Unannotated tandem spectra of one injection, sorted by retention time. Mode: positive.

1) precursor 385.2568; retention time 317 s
383.2204	100
327.2291	64
325.2083	36
269.2244	29
279.0651	27
192.1349	25
342.9266	24
189.1320	23
340.8919	23
256.8426	23
167.9275	22
213.1599	22
215.0641	21
232.1099	21
133.0644	21
252.8877	21
194.1176	20
361.1707	20
208.8475	20
326.7143	20
343.1108	20
366.2634	19

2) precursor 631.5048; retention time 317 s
327.2286	100
328.2298	22
325.2136	18
329.2334	9
595.3369	6
485.3092	5
629.3383	5
237.0623	5
310.2213	5
243.1703	5
269.2081	5
278.0754	5
288.9301	5
281.1532	4
309.1472	4
345.2328	4
385.1922	4
628.3453	4
178.8948	4
267.9591	4
370.2576	4
424.8988	4

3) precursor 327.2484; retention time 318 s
267.2101	100
325.2111	50
89.0582	37
121.0654	34
123.1123	34
325.0512	34
171.1134	32
173.1291	31
211.1514	30
237.1648	29
201.0454	28
201.0708	27
157.0980	26
275.1961	26
134.9995	25
158.1092	25
268.2231	25
195.1141	25
285.2770	25
105.0710	24
270.2310	24
169.1157	22

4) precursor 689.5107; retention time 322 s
385.2346	100
386.2384	65
383.2156	10
389.1948	10
328.2320	6
407.2115	5
158.9661	5
267.1780	5
325.2127	4
376.2200	4
401.2310	4
606.3013	4
326.2039	4
576.8203	4
141.0728	4
173.1426	4
358.8866	4
358.1218	4
384.2211	4
404.2520	4
408.2163	4
523.8311	4

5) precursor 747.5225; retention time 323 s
385.2352	100
386.2375	32
387.2485	17
383.2207	16
384.2216	6
327.2271	4
323.1987	3
562.8183	3
181.1028	2
386.2003	2
169.0124	2
107.9647	2
557.8678	2
448.2359	2
363.2632	2
137.1350	2
341.2061	2
189.1623	2
386.8698	2
161.1311	2
370.1240	2
726.5016	2

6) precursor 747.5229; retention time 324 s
385.2348	100
383.2195	25
386.2371	23
387.2488	10
384.2197	9
388.2520	3

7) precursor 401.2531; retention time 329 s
341.2081	100
342.2122	59
399.2165	14
399.1802	11
359.2195	8
323.1956	8
333.3113	7
342.1239	7
133.1012	7
313.1794	6
171.1324	6
233.0385	6
357.1359	6
176.1218	5
284.2379	5
360.2185	5
145.1001	5
343.2120	5
230.0591	5
358.2498	5
295.1872	5
322.9703	5

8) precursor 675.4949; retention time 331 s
357.2379	100
357.1836	72
358.2357	29
358.1826	21
360.2222	20
359.2159	16
359.1824	11
355.2168	10
341.2125	10
340.1959	10
356.4404	8
361.2047	8
627.1040	8
470.8822	7
461.0632	7
437.2096	7
355.1891	6
380.1292	6
516.2575	6
319.2192	6
199.1511	6
262.8438	6

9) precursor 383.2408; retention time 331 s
341.2079	100
342.2122	22
343.2097	5
359.2171	2
381.1805	2
344.2094	2
355.2358	2
360.2258	2
119.0466	2
149.1306	2
257.0182	2
310.1866	2
288.1428	2
211.1342	2
307.8534	2
322.2092	2
219.0336	1
381.2738	1
204.0474	1
307.1521	1
349.0969	1
253.0873	1

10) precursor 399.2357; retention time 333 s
341.2054	100
342.2106	11
275.1304	11
327.2040	9
310.3128	9
301.2178	9
341.2708	8
354.9060	8
381.1574	8
373.1736	8
201.0118	8
129.9861	7
287.8930	7
215.1753	7
101.0014	7
278.9524	7
331.1608	7
343.2034	7
159.1193	7
339.1971	6
359.2139	6
244.1832	6

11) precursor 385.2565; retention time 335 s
383.2175	100
223.1431	50
341.2007	41
171.1272	41
325.2078	38
134.0648	33
272.9200	32
271.1556	30
126.0306	29
323.1599	29
345.2484	28
300.9103	28
189.0227	27
280.2265	27
313.9406	27
352.8956	27
358.9319	26
363.3410	26
157.0951	25
329.1865	25
337.1769	25
344.3838	25

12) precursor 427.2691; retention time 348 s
385.2340	100
367.2201	64
220.9325	41
135.0805	34
237.2709	32
288.9217	32
211.0649	31
260.0995	29
145.1033	28
353.1837	28
425.2520	27
185.0876	27
297.2148	27
369.2372	25
158.9512	24
349.7182	24
409.2424	24
311.0844	24
181.1001	23
229.0854	23
293.1158	23
313.1726	23

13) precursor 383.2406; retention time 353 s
323.1952	100
341.2039	58
265.2012	37
330.0096	32
359.9122	32
284.2241	31
286.2674	28
165.1642	28
335.7420	27
381.2071	27
129.0709	27
238.0373	27
255.2090	27
381.2964	27
223.1457	26
149.0963	25
211.0529	25
173.0115	25
283.2119	25
143.0839	24
169.0974	24
226.1670	24

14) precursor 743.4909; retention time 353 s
383.2183	100
384.2226	22
323.1967	15
399.2095	13
385.2270	9
324.2014	9
425.2327	6
387.2465	5
339.1890	5
652.7942	4
147.0792	4
288.9366	4
105.0648	3
383.2805	3
254.0564	3
329.0993	3
401.2330	3
146.1155	3
467.5155	3
365.1291	3
727.1117	3
303.1646	3

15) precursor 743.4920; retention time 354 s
383.2181	100
384.2221	30
323.1965	21
399.2159	11
385.2281	9
324.1960	8
363.2299	4
271.1437	4
371.1535	4
263.1530	4
325.1006	4
400.2221	4
610.9141	4
158.9606	4
391.1187	4
257.9242	3
277.1166	3
672.2966	3
125.0426	3
612.8583	3
165.0183	3
401.2299	3

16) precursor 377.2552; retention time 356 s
299.2008	100
317.2100	27
227.1459	22
359.2181	21
137.0961	21
239.1747	19
211.1483	19
257.1521	19
271.2135	19
318.2197	19
161.0993	18
301.2076	17
145.1016	15
163.0723	15
213.1291	14
232.1908	14
253.1985	13
173.0966	13
375.1271	13
239.1523	12
255.2127	11
285.1768	11

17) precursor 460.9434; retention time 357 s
257.9461	100
458.9205	56
255.9516	46
459.3270	46
183.9980	39
132.9749	33
259.9511	25
185.9944	24
134.9698	22
124.9699	21
185.0006	19
424.9405	16
459.2645	16
422.9403	15
399.2095	15
274.9669	15
272.9771	14
426.9409	13
383.2190	12
256.9657	11
375.1766	11
148.0866	10

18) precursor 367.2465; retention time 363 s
322.1996	100
322.7070	60
323.1722	40
253.1870	37
139.0397	36
244.1100	35
298.9890	35
162.0685	34
309.2181	34
186.9998	34
350.2750	34
349.1356	33
341.1794	31
129.9830	28
143.0809	28
212.1460	27
142.0830	26
324.1961	26
324.1710	25
153.0576	24
325.1354	24
336.9082	24

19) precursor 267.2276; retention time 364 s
169.1012	100
225.1608	94
211.1483	78
183.1216	73
156.0888	68
159.1160	62
209.1307	60
195.1217	58
145.1007	56
143.0849	54
131.0834	50
171.1170	50
155.0840	49
185.1286	48
224.1518	44
223.1243	42
168.0953	40
165.0717	39
235.1199	38
197.1245	37
218.9560	36
184.1211	34

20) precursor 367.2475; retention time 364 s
322.2063	100
322.7070	70
169.1013	23
345.2271	20
145.1018	17
323.1711	15
325.2113	14
286.2279	14
342.1905	13
161.0984	13
322.7579	13
211.1466	12
313.2053	12
280.9685	11
323.2102	11
324.1839	11
331.7133	11
343.1500	11
323.7131	10
332.7180	10
365.1077	10
267.8929	10

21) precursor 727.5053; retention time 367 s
371.2546	100
383.2163	37
723.5029	37
697.6406	28
264.8888	27
305.1417	26
670.2437	26
343.2974	25
365.1812	25
367.2298	25
376.2377	25
375.2707	25
377.1723	25
670.8517	25
433.2227	24
372.2727	24
376.9095	24
656.3864	24
671.1403	24
584.8600	23
601.5310	23
627.7294	22

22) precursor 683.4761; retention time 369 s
371.2552	100
339.1917	66
182.1316	57
90.9798	56
317.1451	56
335.1257	56
458.8210	54
382.2051	53
215.0692	51
285.1835	51
348.0588	51
197.1281	48
318.2126	48
456.3182	45
564.8756	45
392.2011	44
401.0420	44
189.9394	43
205.0824	43
347.1722	43
372.2662	42
99.0823	41

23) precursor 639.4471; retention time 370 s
371.1639	100
287.1466	96
538.2216	96
226.9577	94
292.2020	93
293.1657	91
292.0897	89
362.2363	83
533.3486	83
289.1826	81
523.8012	81
291.1281	80
292.0523	80
371.2504	80
229.1565	76
289.9342	76
290.0800	76
582.6434	76
209.1198	74
216.0942	74
423.7655	74
248.2094	70

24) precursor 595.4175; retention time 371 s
224.9023	100
215.0925	96
245.0814	92
330.2473	91
244.1353	89
509.2625	89
261.1262	87
213.1272	81
551.3047	81
189.0875	77
266.1599	77
349.1771	77
353.1707	77
255.0557	74
349.2254	74
293.2030	72
297.1447	72
510.2644	72
539.2842	72
229.1084	70
419.2353	70
245.1499	68

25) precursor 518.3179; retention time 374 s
486.2579	100
426.2389	52
385.2391	35
487.2673	30
427.2504	30
375.1737	26
353.2252	25
149.0280	24
429.2235	23
286.0414	21
387.1816	21
168.0612	21
260.0954	21
278.1742	20
226.9513	19
359.2238	19
470.1860	19
300.2057	18
473.1895	18
370.1800	18
389.2399	17
404.0767	17

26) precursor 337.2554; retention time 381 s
177.1238	100
319.2224	21
166.0936	18
195.0969	16
195.1329	13
116.0688	11
178.1281	10
283.1974	10
207.0974	9
249.1789	9
151.0678	8
261.2171	8
301.2177	8
221.1158	8
136.0551	7
285.2320	6
320.2310	6
335.1758	6
167.1086	5
179.1788	5
213.1008	5
296.2651	5

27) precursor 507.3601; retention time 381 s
421.2127	100
171.0612	90
476.8009	81
320.2031	78
345.7532	78
160.0912	74
161.0165	68
380.2776	67
155.0634	65
381.1839	65
391.2555	65
434.1547	62
133.9811	61
166.8043	61
247.0820	61
282.9931	61
307.0527	60
173.0736	58
393.1470	58
165.0460	57
215.8985	56
281.0016	54

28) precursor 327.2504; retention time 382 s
267.2093	100
325.2172	31
169.1003	21
171.1134	18
225.1688	15
285.2190	15
223.1478	15
183.1188	13
224.1596	13
197.1308	11
156.0943	11
105.0725	10
131.0870	10
181.0981	9
185.1298	9
268.2177	9
159.1172	9
141.9550	9
149.1382	9
182.1072	8
211.1538	8
287.2164	8

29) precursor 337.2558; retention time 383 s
177.1248	100
319.2236	13
178.1278	10
195.0980	10
221.1158	8
207.0984	8
320.2280	7
166.0949	7
195.1353	7
183.0974	6
176.1200	5
116.0696	5
194.1241	4
261.2129	4
98.0581	4
318.1981	4
167.1463	4
279.2306	4
335.2081	4
121.1013	4
169.1200	3
181.0788	3

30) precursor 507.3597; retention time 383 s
421.2224	100
449.7911	38
287.1422	37
465.1932	36
156.0790	35
391.4169	35
404.1598	35
141.0650	33
208.9298	33
259.0977	33
183.0967	32
233.0798	32
482.8114	32
360.7984	32
136.0040	30
288.1479	30
195.1048	29
142.9882	28
158.9603	28
282.0867	27
199.0968	26
313.2130	26

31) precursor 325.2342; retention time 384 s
267.2111	100
285.2794	36
286.2790	31
225.0123	30
225.1705	30
123.1205	30
231.0578	30
239.1796	28
158.1008	26
307.2025	26
265.1605	25
119.0849	25
134.1008	25
171.1079	25
155.1080	24
268.2086	23
283.1570	23
123.0807	22
211.1472	22
305.2038	22
255.1252	22
151.0946	22

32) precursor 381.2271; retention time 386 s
323.1971	100
341.2044	43
343.2269	24
157.1016	22
146.0475	21
197.1362	20
301.1483	20
249.1631	20
173.1253	18
309.2112	18
337.8036	16
362.9066	15
258.8990	15
324.2008	15
337.8549	15
341.8532	15
355.2674	15
372.1187	15
359.1371	14
259.1520	13
286.2190	13
353.8885	13

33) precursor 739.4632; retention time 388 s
381.2023	100
382.2036	50
371.2690	15
339.1872	11
399.2109	10
383.2171	8
250.1217	7
297.0753	7
393.2490	6
576.1333	6
217.0898	6
384.9281	6
611.3937	6
384.2118	6
583.2092	6
326.0364	6
576.2479	5
226.9504	5
372.2527	5
397.1454	5
400.2046	5
527.2122	5

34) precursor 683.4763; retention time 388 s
371.2530	100
372.2571	20
337.2342	17
373.2608	10
381.2018	10
207.0992	7
325.2144	6
327.2238	5
191.1007	4
339.1856	4
340.9081	4
332.2310	4
339.2311	4
358.2286	4
338.2414	4
229.0807	4
245.0933	4
328.2029	4
353.2671	4
587.4601	3
662.3733	3
280.8678	3

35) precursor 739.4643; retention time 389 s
381.2034	100
382.2040	27
383.2115	15
422.2261	8
395.1850	7
387.2259	6
391.2400	6
308.1202	5
461.0647	5
385.2352	4
490.9069	4
125.1200	4
175.1081	4
399.2163	4
403.2438	4
701.4402	4
229.0778	4
372.2484	4
737.4777	4
447.0222	4
539.1353	4
359.2086	4

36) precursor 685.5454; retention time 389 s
371.2543	100
372.2558	33
337.2385	18
381.2002	16
207.0966	11
683.4311	9
382.2251	6
338.2421	6
327.2254	5
325.2107	5
331.2226	4
341.1360	4
371.1792	4
185.1215	4
339.1140	4
390.2813	4
319.2196	3
339.2380	3
243.1223	3
353.2410	3
372.1505	3
408.2379	3

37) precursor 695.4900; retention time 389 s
337.2333	100
207.0996	60
338.2400	15
381.2028	11
208.1016	10
229.0829	9
339.1867	6
357.6979	6
570.3356	6
345.9971	5
349.1912	5
359.1595	5
209.1051	5
287.0408	5
230.0805	4
359.2103	4
320.2170	4
169.0966	4
202.1319	4
265.9710	4
335.1900	4
332.1550	4

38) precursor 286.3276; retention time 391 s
267.2130	100
173.1294	77
135.0843	42
225.1676	41
245.0843	41
233.0768	40
244.1910	40
123.1183	39
223.1419	39
147.1148	38
241.1904	38
211.0665	37
247.0820	37
181.1043	37
109.0958	36
213.1572	35
139.1126	34
144.0943	34
172.1226	34
185.1352	34
219.9668	34
189.1612	33

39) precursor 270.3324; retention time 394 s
171.1187	100
185.1337	91
199.1484	71
157.0965	55
200.1520	47
147.1171	45
187.1439	45
143.0851	44
145.1022	44
149.9228	42
127.1525	41
268.2169	41
155.0926	40
135.1166	39
124.1182	38
158.9676	38
159.1167	38
133.1076	37
228.8701	36
105.0704	35
161.1344	35
185.0159	35

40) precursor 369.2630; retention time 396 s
309.2169	100
327.2354	82
351.1800	82
240.1470	78
293.1853	71
160.9913	66
326.2345	66
104.8809	63
191.1037	62
269.2296	55
309.1658	55
157.1017	54
215.1419	54
254.2013	54
299.0304	54
350.3005	54
367.2104	54
283.0931	51
367.1758	49

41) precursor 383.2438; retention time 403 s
323.2024	100
304.9845	83
347.2638	72
216.0326	61
201.1456	58
324.3242	55
245.0776	53
273.2040	52
308.1758	52
342.2114	52
367.2860	52
146.0738	49
381.2523	49
242.7654	47
266.1363	47
171.0582	45
324.0775	45
365.2846	45
380.2419	45
165.0175	44
165.1326	44
366.2761	44

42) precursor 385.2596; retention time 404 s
383.2187	100
323.1958	31
197.1359	15
145.0943	14
157.0815	12
234.9545	12
366.2838	12
276.8637	11
324.3283	11
173.0052	11
291.9565	11
305.1339	11
325.3325	11
383.2745	11
249.8794	10
288.1981	10
315.1700	10
159.0001	10
163.1213	10
271.8999	10
202.9984	10
350.1100	10

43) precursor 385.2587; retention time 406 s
383.2176	100
271.8937	23
368.8134	22
329.1772	22
323.2064	21
159.0154	21
211.0809	20
281.2283	20
247.0537	19
201.1656	18
275.3233	18

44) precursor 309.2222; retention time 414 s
239.1121	100
290.0257	98
166.0573	88
300.3085	86
280.2284	84
307.2118	84
225.9059	82
245.1809	80
293.1483	79
149.0204	71
143.0263	70
153.0873	70
307.1530	66
291.1920	64

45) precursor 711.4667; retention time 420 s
349.1763	100
385.2338	89
350.1819	22
386.2374	8
404.3041	7
226.9539	7
349.1138	7
158.9679	7
471.9819	7
668.8276	6
670.6763	6
345.9570	6
291.8484	6
422.0347	6
258.9249	6
383.1937	6
522.8546	6
388.2388	5
487.0182	5
572.1581	5
663.7325	5
352.1878	5

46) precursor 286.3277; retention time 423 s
284.3307	100
267.2142	39
269.1549	29
220.9387	25
201.1717	20
187.1118	19
241.1908	18
223.1541	17
226.1574	17
266.1340	17
135.0776	16
113.9562	16
173.1348	16
247.9025	16
227.1790	15
95.0849	15
269.1811	15
107.0852	15
121.1110	15
149.1300	15
161.1279	15
229.1835	15

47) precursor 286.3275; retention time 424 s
284.3324	100
171.1159	76
267.2139	58
155.1029	45
284.2956	41
269.2242	41
121.0123	34
173.1365	33
169.0968	32
205.1506	31
185.1136	31
197.1305	29
271.2222	29
199.1558	28
268.3020	28
105.0644	27
183.0699	27
220.9360	27
121.1043	27
195.1120	27
107.0830	26
243.2127	26

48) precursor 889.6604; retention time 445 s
413.2663	100
414.2654	16
439.2804	11
499.3360	8
350.9019	8
671.3745	7
265.0483	7
353.2443	6
729.2596	6
396.6560	5
201.0424	5
335.2354	5
643.9781	5
692.2819	5
841.8436	5
333.1801	5
580.8554	5
825.2468	5
158.9734	5
354.2458	5
416.2798	5
578.9148	5

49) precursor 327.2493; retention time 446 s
267.2112	100
169.0997	27
268.2165	24
285.2218	16
286.3083	16
197.1337	14
155.0838	13
173.1325	11
257.2001	10
171.1142	10
209.1345	10
111.0820	10
174.1443	9
285.0840	8
269.2311	8
58.0361	8
225.1899	8
309.2271	8
296.9197	8
199.1400	7
175.1464	7
186.2154	7

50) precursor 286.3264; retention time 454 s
284.2957	100
220.9353	95
269.2213	66
267.2074	47
283.9261	42
213.1746	41
135.1152	41
201.0202	40
221.8638	40
240.1144	40
245.9368	39
119.0853	37
137.1326	34
201.1612	34
190.1268	33
247.1710	32
144.1023	31
175.1620	31
248.9856	31
268.1613	31

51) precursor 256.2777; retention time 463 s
97.1003	100
253.9241	98
210.8831	93
149.1721	87
225.9164	87
116.1060	82
219.0928	82
211.1461	79
166.1559	73
133.0991	70
214.9217	70
193.1655	68
138.1320	66
236.9372	66
194.9062	64
254.1673	52

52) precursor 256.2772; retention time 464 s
213.0441	100
228.1348	96
140.0068	92
223.1611	88
214.1372	87
237.1974	85
234.1062	83
158.0194	81
231.1048	81
157.1027	79
250.9395	77
192.8308	75
215.9817	75
239.1505	73
130.1269	71
195.9113	63

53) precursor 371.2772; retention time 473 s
311.2324	100
312.2404	24
163.1453	14
311.1508	8
329.2585	8
267.1779	8
369.2054	8
149.1305	8
368.4313	8
95.0134	8
295.1427	8
243.2045	7
313.2396	7
219.2043	6
332.9408	6
297.8843	6
369.2342	6
271.2430	5

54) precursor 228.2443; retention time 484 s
186.9570	100
145.9311	48
185.1127	35
223.1879	34
184.8929	34
210.2189	34
174.9989	33
128.9560	33
194.1181	33
116.9716	30
143.9998	30
164.1026	29
145.9548	28
197.1012	27
212.0636	27
143.9517	26
163.9372	26
89.9394	26
184.1009	26
224.0628	25
161.0125	25
204.9730	25

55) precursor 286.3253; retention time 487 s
284.2937	100
247.0833	82
220.9357	73
243.2319	73
215.0905	53
125.0919	48
147.1446	41
107.0465	40
140.8933	40
149.1305	39
165.9838	39
203.1274	39
257.2287	39
226.1673	38
117.0704	37
284.1876	37
143.8779	35
157.0976	35
144.0975	34
189.0883	33
121.1005	32
146.1133	31

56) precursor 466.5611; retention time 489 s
158.9686	100
135.0087	95
327.9214	85
434.0615	79
288.9267	77
464.2900	70
181.1400	68
197.9734	68
283.1653	68
463.7678	68
194.9382	65
242.2806	65
464.7878	65
329.2368	62
265.9668	61
421.8403	61
208.0345	59
254.1772	59
405.8556	59
448.2627	59
325.1982	56
319.2227	55

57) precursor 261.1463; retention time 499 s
259.0771	100
176.9830	70
259.2884	70
155.1080	56
243.1291	56
259.1199	55
112.0841	54
133.0317	54
117.0656	53
187.0545	53
126.8938	50
231.2155	50
222.9876	49
220.9332	46
259.1684	46
217.9972	44

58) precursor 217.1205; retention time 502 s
215.0915	100
215.1237	61
141.0854	36
158.9563	27

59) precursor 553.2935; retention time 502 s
551.3514	100
489.2788	25
522.2913	24
281.2434	24
498.7654	24
472.1601	23
308.0732	23
199.0927	22
354.1560	21
255.2827	20
437.8081	20
235.1517	20
345.3035	18

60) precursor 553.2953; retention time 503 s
551.3452	100
551.3605	88
538.9831	38
238.9899	34
422.8363	34
226.9367	32
338.1556	30
356.9202	30
519.0209	30
158.9663	28
433.1728	28
507.3597	28
345.9018	27
418.8798	26
466.2367	26
529.2707	26
120.9915	25
142.0580	25
260.1373	25
547.3490	25
282.9504	24
356.7961	24

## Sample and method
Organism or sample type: Cyanobacteria
MS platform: maXis
Preparation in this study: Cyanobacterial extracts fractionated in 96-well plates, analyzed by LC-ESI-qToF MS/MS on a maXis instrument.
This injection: method: LC-ESI-qToF MS/MS, maXis
Study: Cyanobacteria
